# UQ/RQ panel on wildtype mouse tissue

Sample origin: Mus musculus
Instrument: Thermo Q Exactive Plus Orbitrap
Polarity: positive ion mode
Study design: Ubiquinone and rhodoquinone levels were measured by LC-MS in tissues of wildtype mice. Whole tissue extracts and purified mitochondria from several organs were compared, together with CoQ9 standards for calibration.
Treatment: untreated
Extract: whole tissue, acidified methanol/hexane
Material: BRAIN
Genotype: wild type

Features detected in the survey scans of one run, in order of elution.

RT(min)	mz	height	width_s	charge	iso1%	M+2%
2.07	752.841	4.1e4	89	-	-	-
2.07	830.555	8.0e4	13	-	-	-
2.07	612.540	5.7e4	72	-	-	-
2.07	765.522	3.1e4	1	-	-	-
2.07	928.768	3.9e4	11	-	-	-
2.07	817.540	2.8e4	13	-	-	-
2.08	811.647	4.2e4	1	-	-	-
2.08	821.608	4.1e4	1	-	-	-
2.08	638.560	3.5e4	48	-	-	-
2.08	874.493	2.8e4	7	-	-	-
2.09	762.596	9.1e4	21	-	-	-
2.09	803.574	3.3e4	1	-	-	-
2.09	876.548	3.7e4	2	-	-	-
2.09	776.325	4.8e4	4	-	-	-
2.09	727.548	3.3e4	17	-	-	-
2.10	882.508	3.7e4	4	-	-	-
2.10	928.584	2.6e4	33	-	-	-
2.11	763.615	4.7e4	6	-	-	-
2.11	844.530	3.2e4	6	-	-	-
2.12	858.530	6.5e4	2	-	-	-
2.12	752.278	4.4e4	84	-	-	-
2.12	801.554	8.8e4	99	-	-	-
2.12	765.533	2.9e4	4	-	-	-
2.12	748.536	9.3e4	1	-	-	-
2.13	725.530	7.7e4	74	-	-	-
2.13	854.581	5.2e4	9	-	-	-
2.13	928.765	4.8e4	5	-	-	-
2.13	707.541	2.7e4	30	-	-	-
2.13	868.498	2.5e4	2	-	-	-
2.13	818.592	4.7e4	21	-	-	-
2.13	803.579	4.3e4	5	-	-	-
2.13	817.543	3.0e4	29	-	-	-
2.13	820.595	9.5e4	3	-	-	-
2.13	762.617	1.1e5	6	-	-	-
2.13	822.526	3.3e4	4	-	-	-
2.13	805.565	6.9e4	8	-	-	-
2.13	742.560	4.2e4	10	-	-	-
2.13	882.506	3.5e4	2	-	-	-
2.13	741.525	3.3e4	25	-	-	-
2.13	929.778	2.7e4	58	-	-	-
2.14	902.570	2.9e4	24	-	-	-
2.15	752.335	3.7e4	31	-	-	-
2.15	855.571	2.5e4	3	-	-	-
2.15	860.525	4.0e4	2	-	-	-
2.15	883.532	3.1e4	20	-	-	-
2.15	820.588	8.5e4	3	-	-	-
2.16	819.579	2.5e4	5	-	-	-
2.16	763.596	3.5e4	2	-	-	-
2.16	758.221	2.5e4	115	-	-	-
2.17	860.495	4.8e4	5	-	-	-
2.17	876.549	4.3e4	4	-	-	-
2.17	630.551	3.4e4	43	-	-	-
2.17	868.500	2.6e4	12	-	-	-
2.17	824.609	2.6e4	7	-	-	-
2.17	830.556	8.0e4	5	-	-	-
2.17	805.563	4.8e4	1	-	-	-
2.18	928.759	3.4e4	2	-	-	-
2.18	874.477	2.9e4	4	-	-	-
2.18	853.504	2.5e4	13	-	-	-
2.19	742.565	3.2e4	3	-	-	-
2.19	925.512	2.5e4	5	-	-	-
2.19	805.575	4.0e4	10	-	-	-
2.19	882.505	3.7e4	3	-	-	-
2.20	821.608	4.3e4	2	-	-	-
2.20	763.597	2.7e4	2	-	-	-
2.20	822.596	2.5e4	1	-	-	-
2.20	803.580	3.8e4	22	-	-	-
2.20	862.521	3.2e4	2	-	-	-
2.22	831.562	3.2e4	3	-	-	-
2.22	874.495	2.5e4	1	-	-	-
2.22	911.560	3.7e4	10	-	-	-
2.24	741.532	2.5e4	2	-	-	-
2.24	748.535	8.3e4	3	-	-	-
2.24	830.580	5.8e4	2	-	-	-
2.24	902.598	3.5e4	3	-	-	-
2.25	821.608	3.7e4	5	-	-	-
2.26	874.480	3.2e4	3	-	-	-
2.26	776.322	2.7e4	2	-	-	-
2.26	830.554	5.3e4	3	1	40	-
2.27	882.512	3.2e4	3	-	-	-
2.27	748.552	8.2e4	2	-	-	-
2.27	928.762	3.3e4	1	-	-	-
2.27	822.524	3.0e4	6	-	-	-
2.27	831.568	2.8e4	1	-	-	-
2.28	742.566	3.6e4	3	1	45	-
2.29	862.528	3.3e4	13	-	-	-
2.30	882.501	4.2e4	4	-	-	-
2.31	763.614	3.4e4	1	-	-	-
2.31	821.599	3.8e4	2	-	-	-
2.31	831.555	2.9e4	4	-	-	-
2.31	874.471	2.8e4	2	-	-	-
2.32	928.779	3.4e4	1	-	-	-
2.32	902.572	3.2e4	3	-	-	-
2.32	860.494	5.0e4	5	-	-	-
2.32	911.560	3.5e4	8	-	-	-
2.32	601.514	2.7e4	55	-	-	-
2.32	882.504	3.2e4	1	-	-	-
2.32	878.509	2.7e4	3	-	-	-
2.32	742.557	2.6e4	2	-	-	-
2.33	763.598	3.2e4	2	-	-	-
2.33	928.758	2.9e4	1	-	-	-
2.33	883.530	2.6e4	8	-	-	-
2.33	776.323	3.2e4	2	-	-	-
2.34	818.595	3.4e4	8	-	-	-
2.34	773.942	3.3e4	8	-	-	-
2.34	727.547	2.6e4	4	-	-	-
2.34	874.479	3.1e4	7	-	-	-
2.35	740.522	4.6e4	9	1	55	-
2.35	854.582	2.9e4	2	-	-	-
2.35	822.525	3.2e4	1	-	-	-
2.36	803.589	3.2e4	1	-	-	-
2.36	776.324	3.0e4	3	-	-	-
2.36	748.536	8.9e4	5	-	-	-
2.36	860.522	4.2e4	5	-	-	-
2.37	928.758	3.4e4	4	-	-	-
2.37	830.556	4.9e4	12	1	50	-
2.38	820.594	7.5e4	7	-	-	-
2.38	820.580	6.4e4	1	-	-	-
2.38	852.496	4.0e4	9	-	-	-
2.38	742.559	3.0e4	3	-	-	-
2.38	902.572	3.0e4	2	-	-	-
2.39	868.497	2.4e4	2	-	-	-
2.39	858.512	8.5e4	18	-	-	-
2.39	821.607	3.9e4	3	-	-	-
2.39	763.599	2.8e4	1	-	-	-
2.40	762.595	8.1e4	1	-	-	-
2.40	882.502	3.5e4	3	-	-	-
2.41	868.504	2.7e4	4	-	-	-
2.41	748.536	8.4e4	6	-	-	-
2.41	821.596	3.6e4	2	-	-	-
2.41	862.525	3.3e4	5	-	-	-
2.41	748.548	7.3e4	2	-	-	-
2.41	762.617	8.8e4	1	-	-	-
2.41	822.522	2.5e4	1	-	-	-
2.42	742.559	2.6e4	2	-	-	-
2.42	928.779	2.8e4	1	-	-	-
2.43	762.595	9.5e4	2	-	-	-
2.44	928.754	3.0e4	2	-	-	-
2.44	818.597	3.0e4	3	-	-	-
2.44	776.324	2.8e4	3	-	-	-
2.45	765.530	3.2e4	23	-	-	-
2.45	831.556	2.6e4	1	-	-	-
2.45	902.598	3.8e4	4	-	-	-
2.45	874.476	3.3e4	10	-	-	-
2.45	763.598	3.1e4	1	-	-	-
2.46	860.514	3.4e4	2	-	-	-
2.46	752.786	2.6e4	1	-	-	-
2.47	928.774	2.6e4	1	-	-	-
2.48	882.502	3.5e4	3	-	-	-
2.48	883.523	2.6e4	2	-	-	-
2.48	854.566	2.6e4	8	-	-	-
2.48	763.616	3.7e4	4	-	-	-
2.48	911.558	3.6e4	69	-	-	-
2.48	831.554	2.4e4	2	-	-	-
2.49	928.753	2.9e4	1	-	-	-
2.50	902.572	3.0e4	1	-	-	-
2.50	824.613	2.8e4	3	-	-	-
2.50	613.550	3.0e4	70	-	-	-
2.50	821.603	4.8e4	15	-	-	-
2.50	928.774	3.0e4	1	-	-	-
2.51	742.563	3.1e4	9	-	-	-
2.51	910.544	3.8e4	2	-	-	-
2.52	748.541	7.5e4	3	-	-	-
2.52	862.534	2.8e4	3	-	-	-
2.52	886.554	6.2e4	192	-	-	-
2.52	822.540	3.5e4	3	-	-	-
2.53	882.519	3.4e4	1	-	-	-
2.54	889.577	4.9e4	87	-	-	-
2.55	830.555	4.7e4	1	-	-	-
2.55	727.546	2.7e4	28	-	-	-
2.55	852.498	3.8e4	16	-	-	-
2.55	831.554	2.7e4	4	-	-	-
2.57	748.534	7.6e4	2	-	-	-
2.57	600.501	2.5e4	9	-	-	-
2.58	728.290	3.4e4	32	-	-	-
2.58	803.577	2.9e4	1	-	-	-
2.59	763.596	3.9e4	1	-	-	-
2.59	765.532	3.0e4	3	-	-	-
2.59	858.513	8.2e4	9	-	-	-
2.59	830.556	6.3e4	2	-	-	-
2.60	822.541	3.4e4	4	1	29	-
2.60	928.765	3.8e4	8	-	-	-
2.61	740.521	4.9e4	25	1	49	-
2.61	820.592	8.7e4	87	-	-	-
2.61	742.565	3.4e4	19	-	-	-
2.62	874.488	3.3e4	1	1	54	-
2.62	830.574	7.9e4	4	1	47	-
2.62	818.593	3.4e4	8	-	-	-
2.62	860.621	5.4e4	14	-	-	-
2.62	805.578	4.7e4	20	-	-	-
2.62	854.580	3.6e4	7	-	-	-
2.63	928.585	2.5e4	11	-	-	-
2.63	765.524	2.6e4	1	-	-	-
2.63	861.646	3.8e4	3	-	-	-
2.63	803.577	3.2e4	10	-	-	-
2.64	858.532	8.6e4	5	-	-	-
2.64	748.535	8.1e4	2	-	-	-
2.64	861.622	3.1e4	9	-	-	-
2.65	868.519	2.8e4	2	-	-	-
2.65	883.526	2.6e4	5	-	-	-
2.66	765.529	2.9e4	2	-	-	-
2.67	902.596	4.6e4	12	-	-	-
2.68	862.539	2.6e4	3	-	-	-
2.69	821.609	3.8e4	1	-	-	-
2.69	728.831	3.3e4	2	-	-	-
2.69	805.587	3.5e4	1	-	-	-
2.70	821.597	4.5e4	3	-	-	-
2.70	928.755	2.9e4	2	-	-	-
2.70	763.616	4.4e4	3	-	-	-
2.70	874.484	3.4e4	7	-	-	-
2.70	831.569	2.8e4	1	-	-	-
2.70	906.621	5.2e4	65	-	-	-
2.70	882.519	2.9e4	2	-	-	-
2.71	907.538	2.4e4	1	-	-	-
2.71	630.549	3.7e4	85	-	-	-
2.71	708.508	3.2e4	18	-	-	-
2.71	822.527	3.0e4	2	-	-	-
2.72	844.532	3.7e4	22	-	-	-
2.73	748.536	7.6e4	4	-	-	-
2.73	830.573	5.7e4	5	-	-	-
2.73	862.522	2.8e4	3	-	-	-
2.73	831.551	2.6e4	3	-	-	-
2.73	908.514	2.5e4	1	-	-	-
2.74	928.778	2.7e4	2	-	-	-
2.75	821.609	4.1e4	1	-	-	-
2.75	861.647	3.3e4	1	-	-	-
2.76	862.524	2.6e4	1	-	-	-
2.77	902.596	4.6e4	10	-	-	-
2.77	928.759	3.0e4	2	-	-	-
2.77	872.567	2.5e4	3	-	-	-
2.77	834.262	2.6e4	8	-	-	-
2.78	818.588	3.2e4	7	-	-	-
2.78	854.577	3.2e4	1	-	-	-
2.79	862.528	3.0e4	2	-	-	-
2.80	818.572	3.1e4	2	1	48	-
2.80	636.544	2.7e4	29	-	-	-
2.80	824.628	2.7e4	2	-	-	-
2.80	803.577	2.9e4	2	-	-	-
2.81	831.570	3.1e4	1	-	-	-
2.81	765.529	2.8e4	46	-	-	-
2.82	821.606	4.0e4	2	-	-	-
2.82	721.571	4.4e4	9	-	-	-
2.82	872.565	3.3e4	5	-	-	-
2.82	834.262	2.5e4	3	-	-	-
2.82	748.538	7.4e4	3	-	-	-
2.82	821.598	4.5e4	27	-	-	-
2.83	862.547	2.4e4	3	1	74	-
2.84	824.617	2.5e4	2	-	-	-
2.85	854.579	3.5e4	5	-	-	-
2.85	842.557	2.7e4	6	-	-	-
2.85	882.592	2.6e4	1	-	-	-
2.86	882.524	2.5e4	1	-	-	-
2.86	902.589	4.0e4	2	-	-	-
2.86	831.576	3.5e4	2	-	-	-
2.86	803.573	2.9e4	20	-	-	-
2.87	767.540	4.6e4	8	-	-	-
2.87	928.763	3.3e4	6	-	-	-
2.87	824.630	2.7e4	1	-	-	-
2.88	814.706	3.5e4	1	-	-	-
2.88	773.592	6.3e4	42	-	-	-
2.89	852.499	2.9e4	10	-	-	-
2.89	860.617	5.9e4	1	-	-	-
2.90	860.643	7.6e4	6	-	-	-
2.90	854.578	2.9e4	3	-	-	-
2.91	928.767	3.1e4	1	-	-	-
2.91	845.536	2.5e4	10	-	-	-
2.92	728.290	2.9e4	21	-	-	-
2.92	742.567	2.5e4	2	-	-	-
2.92	860.619	5.3e4	1	-	-	-
2.92	814.703	3.9e4	2	-	-	-
2.92	882.521	3.2e4	3	-	-	-
2.93	613.550	2.6e4	45	-	-	-
2.93	906.600	3.7e4	1	-	-	-
2.94	748.539	7.2e4	6	-	-	-
2.94	788.616	1.1e5	5	-	-	-
2.94	721.573	4.0e4	8	-	-	-
2.95	814.681	4.2e4	3	-	-	-
2.95	882.523	2.7e4	2	-	-	-
2.95	928.767	2.7e4	1	-	-	-
2.95	862.525	2.8e4	3	-	-	-
2.96	748.534	7.1e4	2	-	-	-
2.96	740.522	4.0e4	10	1	45	-
2.96	831.556	2.6e4	2	-	-	-
2.96	928.759	2.6e4	3	-	-	-
2.97	912.570	2.9e4	45	-	-	-
2.97	875.489	2.8e4	2	-	-	-
2.97	821.603	3.5e4	1	-	-	-
2.97	742.558	2.5e4	4	-	-	-
2.98	906.602	3.8e4	2	-	-	-
2.98	882.508	2.7e4	2	-	-	-
2.98	814.705	3.9e4	1	-	-	-
2.99	625.518	7.5e4	115	-	-	-
2.99	767.548	4.6e4	6	-	-	-
2.99	824.612	3.1e4	10	-	-	-
3.00	928.779	2.8e4	2	-	-	-
3.00	925.516	2.5e4	39	-	-	-
3.00	852.503	3.1e4	31	-	-	-
3.01	748.551	6.9e4	4	-	-	-
3.02	862.530	3.7e4	11	-	-	-
3.02	872.556	2.9e4	15	-	-	-
3.02	728.831	2.9e4	6	-	-	-
3.04	902.595	4.8e4	24	1	52	-
3.07	860.644	8.0e4	11	-	-	-
3.07	928.762	2.9e4	6	-	-	-
3.10	748.539	7.1e4	28	-	-	-
3.10	740.520	3.3e4	7	-	-	-
3.11	906.602	3.8e4	42	-	-	-
3.12	818.575	3.4e4	13	-	-	-
3.12	834.263	2.8e4	27	-	-	-
3.17	912.582	3.2e4	6	-	-	-
3.17	882.520	3.0e4	14	-	-	-
3.18	740.513	3.0e4	6	-	-	-
3.19	900.549	2.5e4	47	-	-	-
3.20	789.623	6.1e4	7	-	-	-
3.22	872.556	3.2e4	18	-	-	-
3.22	890.485	2.7e4	24	-	-	-
3.24	814.679	3.8e4	7	-	-	-
3.24	862.524	3.7e4	17	-	-	-
3.24	708.507	3.4e4	37	-	-	-
3.24	928.771	2.6e4	7	-	-	-
3.26	860.644	9.1e4	8	-	-	-
3.26	749.531	3.9e4	39	-	-	-
3.26	821.590	3.5e4	18	-	-	-
3.26	883.525	2.5e4	13	-	-	-
3.27	889.580	4.4e4	57	-	-	-
3.28	822.543	2.8e4	19	-	-	-
3.28	728.830	2.6e4	8	-	-	-
3.28	882.593	2.5e4	17	-	-	-
3.29	814.702	4.7e4	17	-	-	-
3.29	928.761	2.7e4	4	-	-	-
3.32	907.516	2.8e4	10	-	-	-
3.33	877.553	2.8e4	44	-	-	-
3.34	814.678	3.8e4	4	-	-	-
3.36	805.579	4.5e4	37	-	-	-
3.37	822.561	2.7e4	4	-	-	-
3.38	764.511	4.5e4	9	-	-	-
3.39	861.641	6.1e4	33	-	-	-
3.41	821.599	3.1e4	7	-	-	-
3.41	834.262	2.7e4	17	-	-	-
3.42	818.569	4.1e4	7	-	-	-
3.42	863.548	2.5e4	23	-	-	-
3.43	814.703	5.1e4	6	-	-	-
3.44	902.596	4.1e4	5	-	-	-
3.44	890.482	3.5e4	10	-	-	-
3.46	907.496	3.6e4	16	-	-	-
3.46	872.552	3.0e4	9	-	-	-
3.46	836.218	2.7e4	6	-	-	-
3.47	860.643	1.0e5	6	-	-	-
3.47	918.549	3.1e4	27	-	-	-
3.47	806.257	2.6e4	6	-	-	-
3.47	760.295	2.6e4	17	-	-	-
3.48	821.591	3.5e4	7	-	-	-
3.50	842.559	2.6e4	40	-	-	-
3.51	742.584	1.1e5	10	1	47	-
3.51	764.546	7.3e4	12	-	-	-
3.51	728.827	2.5e4	17	-	-	-
3.54	861.612	6.0e4	12	-	-	-
3.54	848.544	2.6e4	23	-	-	-
3.57	748.548	5.8e4	12	-	-	-
3.58	728.662	3.2e4	4	-	-	-
3.58	928.769	2.9e4	18	-	-	-
3.60	861.639	6.3e4	5	-	-	-
3.60	748.538	5.7e4	4	-	-	-
3.60	708.504	3.0e4	15	-	-	-
3.61	775.555	6.6e4	7	-	-	-
3.61	860.507	4.5e4	46	-	-	-
3.61	900.543	2.8e4	14	-	-	-
3.62	877.561	3.3e4	18	-	-	-
3.62	606.553	2.8e4	27	-	-	-
3.63	821.578	2.8e4	5	-	-	-
3.63	903.563	2.7e4	11	-	-	-
3.64	819.580	2.8e4	8	-	-	-
3.65	764.534	4.1e4	6	-	-	-
3.65	907.508	3.5e4	10	-	-	-
3.65	910.541	3.4e4	19	-	-	-
3.66	880.502	8.5e4	100	-	-	-
3.66	874.488	7.5e4	52	-	-	-
3.66	842.557	3.1e4	11	-	-	-
3.67	724.526	7.5e4	36	-	-	-
3.71	682.566	3.8e4	9	1	54	-
3.71	819.570	3.2e4	24	-	-	-
3.72	700.574	1.0e5	8	1	54	-
3.72	814.699	5.8e4	11	-	-	-
3.73	875.491	4.3e4	50	-	-	-
3.74	890.651	1.1e5	7	1	52	22
3.74	722.561	5.8e4	7	-	-	-
3.74	918.546	3.8e4	25	-	-	-
3.74	817.549	2.6e4	27	-	-	-
3.74	846.531	2.5e4	10	1	59	-
3.75	881.506	5.6e4	118	-	-	-
3.75	806.691	4.6e4	15	1	43	-
3.75	906.499	3.1e4	25	-	-	-
3.76	902.560	3.7e4	12	-	-	-
3.76	890.488	3.5e4	11	-	-	-
3.77	626.521	3.8e4	105	-	-	-
3.77	908.518	3.2e4	51	-	-	-
3.77	868.538	3.2e4	4	-	-	-
3.78	911.552	3.2e4	24	-	-	-
3.78	907.497	3.1e4	4	-	-	-
3.80	876.557	6.2e4	74	-	-	-
